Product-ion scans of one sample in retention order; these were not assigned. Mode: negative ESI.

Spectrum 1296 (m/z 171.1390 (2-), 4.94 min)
56.8414 <2.7>, 57.4769 <2.5>, 66.6350 <2.5>, 74.0199 <3.0>, 75.1286 <2.8>, 91.6320 <3.1>, 96.9600 <20.9>, 110.6206 <2.5>, 121.9391 <3.0>, 128.2243 <2.7>, 168.4630 <2.9>, 171.1391 <100.0>

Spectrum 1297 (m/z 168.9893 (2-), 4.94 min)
55.0678 <9.1>, 63.4125 <9.6>, 63.7969 <9.3>, 67.2184 <9.6>, 67.9603 <11.2>, 77.4023 <11.2>, 77.4578 <10.9>, 82.9609 <14.5>, 91.6325 <10.2>, 94.9661 <10.8>, 106.9648 <10.2>, 107.6157 <10.8>, 120.8917 <10.1>, 139.1173 <14.7>, 168.9893 <100.0>

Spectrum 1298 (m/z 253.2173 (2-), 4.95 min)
64.1225 <3.3>, 68.9287 <3.2>, 69.7925 <3.2>, 81.7655 <3.0>, 92.5658 <3.0>, 133.7119 <4.0>, 135.7188 <3.9>, 149.2638 <4.1>, 153.6897 <3.8>, 161.3172 <3.3>, 168.6713 <4.0>, 227.9845 <3.8>, 253.2174 <100.0>

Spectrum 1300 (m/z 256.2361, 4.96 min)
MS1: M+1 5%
256.2364 <100.0>

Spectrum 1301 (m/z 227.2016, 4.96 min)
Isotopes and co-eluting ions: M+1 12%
227.2018 <100.0>

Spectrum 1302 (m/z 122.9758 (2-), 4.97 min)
79.9571 <49.6>, 94.9808 <45.3>, 122.9758 <100.0>

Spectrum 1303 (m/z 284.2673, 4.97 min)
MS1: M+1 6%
90.0285 <1.2>, 192.1237 <1.2>, 200.2284 <1.1>, 284.2677 <100.0>

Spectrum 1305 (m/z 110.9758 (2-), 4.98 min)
57.5125 <0.7>, 62.0583 <0.8>, 63.8780 <0.8>, 72.1995 <0.9>, 72.9279 <0.8>, 73.7785 <0.9>, 79.9571 <8.0>, 80.9649 <1.4>, 93.3073 <0.8>, 94.2900 <0.8>, 94.7045 <0.8>, 95.9345 <1.9>, 95.9522 <1.1>, 98.8199 <0.7>, 108.1033 <0.8>, 110.9758 <100.0>, 129.4934 <0.8>

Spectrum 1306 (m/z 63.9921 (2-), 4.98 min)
54.3518 <0.6>, 63.9921 <100.0>

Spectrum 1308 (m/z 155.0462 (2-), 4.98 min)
60.3772 <2.9>, 64.9585 <3.4>, 75.2931 <3.6>, 77.1807 <3.7>, 80.8929 <3.7>, 95.0501 <24.8>, 96.9601 <7.6>, 107.0746 <3.0>, 107.9202 <3.2>, 108.7586 <3.1>, 109.0658 <4.9>, 111.0454 <3.8>, 111.0814 <4.1>, 113.0609 <41.2>, 113.8879 <3.4>, 122.2993 <3.9>, 127.0766 <3.7>, 137.0609 <6.5>, 140.0229 <8.9>, 148.2019 <4.0>, 155.0464 <100.0>, 162.7530 <4.0>

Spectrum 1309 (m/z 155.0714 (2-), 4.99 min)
52.2834 <5.5>, 55.6349 <5.4>, 61.9602 <6.4>, 62.3845 <5.2>, 65.7112 <5.4>, 69.4527 <5.5>, 69.7917 <5.0>, 75.2490 <5.9>, 79.9788 <5.3>, 85.8572 <6.2>, 95.0502 <41.6>, 96.9858 <5.5>, 105.3594 <5.9>, 111.0451 <8.9>, 113.0608 <100.0>, 116.0805 <6.3>, 118.0023 <6.3>, 127.0765 <8.1>, 137.0609 <16.6>, 140.0228 <32.1>, 148.3420 <7.3>, 155.0714 <92.6>

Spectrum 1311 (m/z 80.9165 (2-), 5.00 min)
80.9165 <100.0>

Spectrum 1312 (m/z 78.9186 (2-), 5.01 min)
78.9186 <100.0>

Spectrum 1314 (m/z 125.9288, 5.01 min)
52.9605 <1.2>, 75.0073 <1.4>, 88.9176 <1.6>, 125.9289 <100.0>

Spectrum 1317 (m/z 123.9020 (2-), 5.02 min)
57.0005 <1.0>, 68.9981 <0.9>, 69.4416 <0.9>, 74.4501 <1.0>, 76.0086 <1.1>, 76.0638 <1.1>, 76.8105 <0.9>, 79.9571 <2.1>, 81.3989 <0.9>, 85.1216 <1.1>, 88.1990 <1.0>, 89.0181 <1.0>, 102.2695 <1.0>, 104.0352 <1.0>, 114.3753 <1.1>, 116.3518 <1.3>, 123.9021 <100.0>, 133.3307 <1.1>, 135.6367 <1.1>, 140.3642 <1.3>, 142.1748 <1.0>, 143.4236 <1.1>

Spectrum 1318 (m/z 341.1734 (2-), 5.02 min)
57.7466 <49.4>, 72.4782 <47.5>, 81.0690 <46.4>, 83.0119 <51.0>, 84.8635 <56.1>, 91.6333 <86.1>, 94.0774 <54.8>, 101.7755 <47.3>, 124.3912 <53.4>, 141.1735 <57.2>, 141.3360 <52.7>, 141.7297 <58.2>, 142.8493 <57.5>, 170.9876 <57.0>, 191.8058 <55.2>, 208.3688 <58.6>, 223.7764 <60.4>, 253.0484 <54.0>, 254.9432 <80.9>, 257.0017 <81.1>, 267.1237 <100.0>, 297.0177 <58.6>

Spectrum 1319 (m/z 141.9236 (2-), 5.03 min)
99.9258 <100.0>, 109.9339 <71.1>, 131.7214 <4.8>, 141.9237 <33.8>

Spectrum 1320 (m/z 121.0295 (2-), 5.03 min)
52.1862 <1.8>, 55.1888 <1.8>, 56.7977 <1.9>, 58.1482 <1.8>, 58.2432 <1.7>, 60.1103 <2.0>, 67.0198 <1.8>, 67.1059 <1.9>, 68.1697 <2.1>, 71.4930 <2.3>, 73.9485 <1.9>, 77.2366 <1.9>, 82.7653 <2.2>, 86.0609 <1.8>, 93.0344 <2.5>, 100.3004 <2.4>, 121.0296 <100.0>, 138.8396 <2.1>

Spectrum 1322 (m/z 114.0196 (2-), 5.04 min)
51.2743 <1.0>, 62.5735 <1.0>, 66.1050 <1.1>, 76.5015 <0.9>, 78.5519 <1.1>, 79.8936 <1.1>, 80.1296 <1.0>, 82.3854 <1.0>, 96.0081 <1.2>, 105.3713 <1.1>, 106.0325 <1.0>, 111.0544 <1.0>, 114.0197 <100.0>, 128.2397 <1.4>, 134.1521 <1.1>

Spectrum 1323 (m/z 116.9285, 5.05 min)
73.0290 <0.6>, 99.9258 <9.8>, 116.9286 <100.0>

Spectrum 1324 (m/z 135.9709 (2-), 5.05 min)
80.9649 <6.2>, 105.9606 <0.9>, 109.9421 <1.8>, 135.9710 <100.0>

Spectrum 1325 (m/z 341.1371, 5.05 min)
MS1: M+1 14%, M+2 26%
60.0545 <41.4>, 80.9165 <58.2>, 127.0074 <52.0>, 170.0563 <57.6>, 267.1236 <100.0>, 333.2533 <65.2>

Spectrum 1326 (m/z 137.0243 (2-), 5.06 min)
79.9571 <14.8>, 93.0345 <100.0>, 95.0502 <4.8>, 137.0244 <76.2>

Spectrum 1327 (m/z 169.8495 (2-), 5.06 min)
53.4047 <1.5>, 54.4508 <1.3>, 55.2346 <1.5>, 55.4219 <1.3>, 60.3742 <1.3>, 60.8140 <1.3>, 67.1011 <1.7>, 70.6208 <1.4>, 78.9185 <3.3>, 79.9503 <1.4>, 80.9166 <10.3>, 91.6338 <2.5>, 99.6343 <1.6>, 106.0102 <1.4>, 133.4500 <1.9>, 169.8498 <100.0>

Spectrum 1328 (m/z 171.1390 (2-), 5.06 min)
50.6655 <1.3>, 60.3485 <1.5>, 60.4403 <1.4>, 61.5649 <1.6>, 63.3914 <1.6>, 65.9177 <1.4>, 80.9165 <2.7>, 90.1843 <1.5>, 93.6179 <1.4>, 96.9600 <11.8>, 98.9743 <1.4>, 107.8491 <1.6>, 112.2478 <1.5>, 114.6356 <1.5>, 171.1392 <100.0>, 175.5881 <1.7>, 176.0976 <1.6>, 194.0061 <1.5>

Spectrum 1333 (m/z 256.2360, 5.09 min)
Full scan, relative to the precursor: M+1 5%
106.9795 <0.6>, 144.8463 <0.6>, 172.9330 <0.6>, 193.7785 <0.6>, 202.9556 <0.6>, 256.2364 <100.0>

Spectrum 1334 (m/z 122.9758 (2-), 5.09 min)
64.9697 <2.2>, 79.9571 <49.7>, 94.9808 <49.3>, 122.9759 <100.0>

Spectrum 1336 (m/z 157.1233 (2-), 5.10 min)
50.3907 <1.4>, 57.0189 <1.5>, 67.1507 <1.3>, 69.2052 <1.5>, 70.0026 <1.3>, 76.2580 <1.5>, 82.0823 <1.6>, 87.1953 <1.7>, 91.6333 <1.3>, 91.7816 <1.3>, 100.9369 <1.7>, 111.6576 <2.2>, 113.6327 <1.8>, 114.3312 <1.6>, 154.6584 <1.7>, 157.1235 <100.0>

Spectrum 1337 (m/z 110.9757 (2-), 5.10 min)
50.9765 <0.6>, 53.3834 <0.8>, 54.8022 <0.7>, 56.6380 <0.7>, 65.2944 <0.6>, 74.9640 <1.9>, 75.2311 <0.7>, 75.8128 <0.7>, 79.9571 <10.6>, 83.0500 <1.2>, 91.6333 <0.9>, 95.9345 <1.4>, 95.9521 <0.9>, 110.9758 <100.0>, 114.9431 <0.9>, 119.5869 <0.7>

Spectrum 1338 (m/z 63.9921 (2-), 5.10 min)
63.9921 <100.0>

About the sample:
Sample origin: Mus musculus
Acquired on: Thermo Exactive Plus Orbitrap
Sample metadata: method: HILIC, negative mode; genotype: wild type; time: 9 h; treatment: cystine starvation plus LPS; material: bone marrow-derived macrophages; chromatography: HILIC; XBridge BEH Amide (150 x 2.1mm, 2.5um)
Study: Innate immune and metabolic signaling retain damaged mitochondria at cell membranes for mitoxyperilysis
